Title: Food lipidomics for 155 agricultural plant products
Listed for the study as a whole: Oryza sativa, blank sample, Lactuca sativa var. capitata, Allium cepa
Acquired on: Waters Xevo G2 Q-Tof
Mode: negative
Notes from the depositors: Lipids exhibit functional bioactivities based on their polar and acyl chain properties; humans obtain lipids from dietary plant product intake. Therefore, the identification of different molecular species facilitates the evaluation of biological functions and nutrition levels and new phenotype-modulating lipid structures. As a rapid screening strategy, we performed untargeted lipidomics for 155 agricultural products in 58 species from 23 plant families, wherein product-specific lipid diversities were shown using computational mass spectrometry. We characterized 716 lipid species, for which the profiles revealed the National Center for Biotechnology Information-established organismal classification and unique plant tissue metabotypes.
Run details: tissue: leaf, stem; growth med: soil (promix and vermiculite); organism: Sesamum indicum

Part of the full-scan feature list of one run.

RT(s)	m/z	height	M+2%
437	134.894	2.0e2	-
437	800.559	1.7e2	-
437	195.811	4.4e2	-
437	563.533	1.9e2	-
437	672.472	2.5e2	-
438	589.545	5.7e2	-
438	1450.975	3.8e2	-
438	116.929	1.4e2	-
438	110.038	1.2e2	-
438	695.464	3.6e2	-
438	732.442	1.6e2	-
438	107.026	1.1e2	-
438	508.519	5.1e2	-
438	485.281	4.3e2	-
438	134.031	1.8e2	-
438	255.827	1.8e2	-
438	180.858	1.2e2	-
439	929.732	3.8e2	-
439	697.469	4.2e2	-
439	187.937	1.4e2	-
439	257.817	2.2e2	-
439	1056.809	1.6e2	-
440	197.807	5.2e2	-
440	109.043	4.9e2	-
440	219.848	3.9e2	-
440	672.481	1.8e2	-
440	671.463	5.2e2	-
440	669.452	3.6e2	-
440	831.655	2.2e2	-
440	148.049	1.8e2	-
440	698.478	1.8e2	-
440	929.746	5.2e2	-
440	320.708	4.7e2	-
440	696.468	2.4e2	-
441	191.021	2.8e2	-
441	938.530	4.8e2	-
441	1449.961	2.9e2	-
441	121.043	2.7e2	-
441	430.640	1.9e2	-
441	699.491	2.5e2	-
441	223.842	1.3e2	-
441	508.522	4.7e2	-
441	695.455	3.8e2	-
441	101.935	1.8e2	-
441	1400.940	1.5e2	-
442	562.527	4.3e2	-
442	219.844	4.3e2	-
442	694.442	1.9e2	-
442	123.052	1.3e2	-
442	669.450	3.3e2	-
442	929.730	2.5e2	-
442	1066.855	2.0e2	-
442	952.518	1.4e2	-
442	1399.943	3.7e2	-
442	672.468	1.9e2	-
443	1039.814	2.6e2	-
443	1449.992	2.3e2	-
443	197.809	7.0e2	-
443	671.472	5.4e2	-
443	430.626	2.8e2	-
443	800.544	2.2e2	-
443	197.806	4.9e2	-
443	756.441	1.3e2	-
444	734.464	2.1e2	-
444	911.730	2.7e2	-
444	693.459	2.0e2	-
444	116.927	1.5e2	-
444	107.025	1.5e2	-
444	1065.817	3.2e2	-
444	574.533	2.3e2	-
444	257.823	1.9e2	-
444	286.753	1.7e2	-
444	1399.973	1.6e2	-
444	699.480	1.2e2	-
444	115.918	1.2e2	-
444	199.804	3.3e2	-
444	627.568	2.5e2	-
444	101.935	1.8e2	-
444	124.054	1.8e2	-
444	130.039	1.8e2	-
444	182.836	1.2e2	-
445	493.500	3.5e2	-
445	322.720	3.1e2	-
445	123.055	1.5e2	-
445	1447.962	1.2e2	-
445	320.716	3.4e2	-
445	1449.978	1.3e2	-
445	121.046	2.1e2	-
445	142.045	1.1e2	-
446	138.015	1.5e2	-
446	574.524	4.8e2	-
446	699.502	4.0e2	-
446	197.805	3.4e2	-
446	937.534	5.7e2	-
446	695.459	3.5e2	-
446	611.539	3.4e2	-
446	493.493	3.3e2	-
446	1065.838	3.0e2	-
446	255.820	1.4e2	-
446	1426.989	1.8e2	-
447	573.523	7.1e2	-
447	693.445	5.7e2	-
447	195.812	4.2e2	-
447	561.525	6.2e2	-
447	695.470	3.7e2	-
447	1065.814	3.3e2	-
447	1451.995	1.7e2	-
447	106.043	1.5e2	-
447	322.709	2.7e2	-
447	1066.841	2.2e2	-
447	930.730	1.3e2	-
448	219.844	4.9e2	-
448	671.464	6.1e2	-
448	693.457	3.1e2	-
448	1082.827	1.6e2	-
449	604.567	3.4e2	-
449	694.455	2.9e2	-
449	146.966	1.8e2	-
449	115.921	1.4e2	-
449	159.975	3.1e2	-
449	574.529	2.2e2	-
450	299.205	6.8e2	-
450	221.836	5.1e2	-
450	664.544	2.4e2	-
450	672.462	4.3e2	-
451	160.889	1.4e2	-
451	802.544	1.2e2	-
451	587.547	1.9e2	-
451	800.543	1.2e2	-
452	944.765	6.9e2	-
453	696.463	2.4e2	-
453	144.881	2.1e2	-
453	826.560	1.7e2	-
453	121.041	1.4e2	-
453	134.036	1.3e2	-
453	182.840	1.3e2	-
453	672.483	2.2e2	-
453	952.520	1.9e2	-
453	975.795	1.2e2	-
453	945.752	3.5e2	-
453	858.682	3.3e2	-
453	191.021	2.0e2	-
453	934.732	2.8e2	-
453	146.961	2.7e2	-
453	221.844	2.6e2	-
453	562.518	1.4e2	-
454	159.974	4.4e2	-
454	574.535	3.4e2	-
454	672.471	1.8e2	-
454	137.007	1.2e2	-
454	133.016	1.1e2	-
454	944.780	6.2e2	-
454	697.488	2.0e2	-
454	144.885	4.0e2	-
454	320.721	2.8e2	-
454	699.489	1.8e2	-
455	933.726	3.2e2	-
455	261.889	1.2e2	-
455	573.531	6.1e2	-
455	951.525	2.0e2	-
456	669.452	6.2e2	-
456	146.969	3.0e2	-
456	952.538	2.3e2	-
456	802.574	1.7e2	-
456	148.051	1.6e2	-
456	199.809	2.8e2	-
456	1452.019	1.7e2	-
456	109.035	4.9e2	-
456	162.837	1.3e2	-
457	734.449	1.5e2	-
457	136.049	1.2e2	-
457	106.040	1.4e2	-
457	195.817	4.9e2	-
457	507.521	4.5e2	-
457	243.952	2.3e2	-
457	257.820	2.2e2	-
457	111.007	2.6e2	-
457	144.922	2.1e2	-
457	841.688	2.0e2	-
457	536.429	1.7e2	-
458	219.845	4.6e2	-
458	159.978	1.7e2	-
458	694.442	1.3e2	-
458	1525.151	4.0e2	-
458	670.450	2.4e2	-
458	146.964	2.3e2	-
458	802.562	1.8e2	-
458	101.937	1.6e2	-
458	182.841	1.2e2	-
458	199.804	4.6e2	-
459	507.514	6.0e2	-
459	695.461	5.9e2	-
459	124.053	1.9e2	-
459	696.481	1.8e2	-
459	1526.147	1.5e2	-
459	536.445	1.2e2	-
459	299.204	5.9e2	-
459	322.713	4.4e2	-
459	185.913	2.0e2	-
459	160.840	1.9e2	-
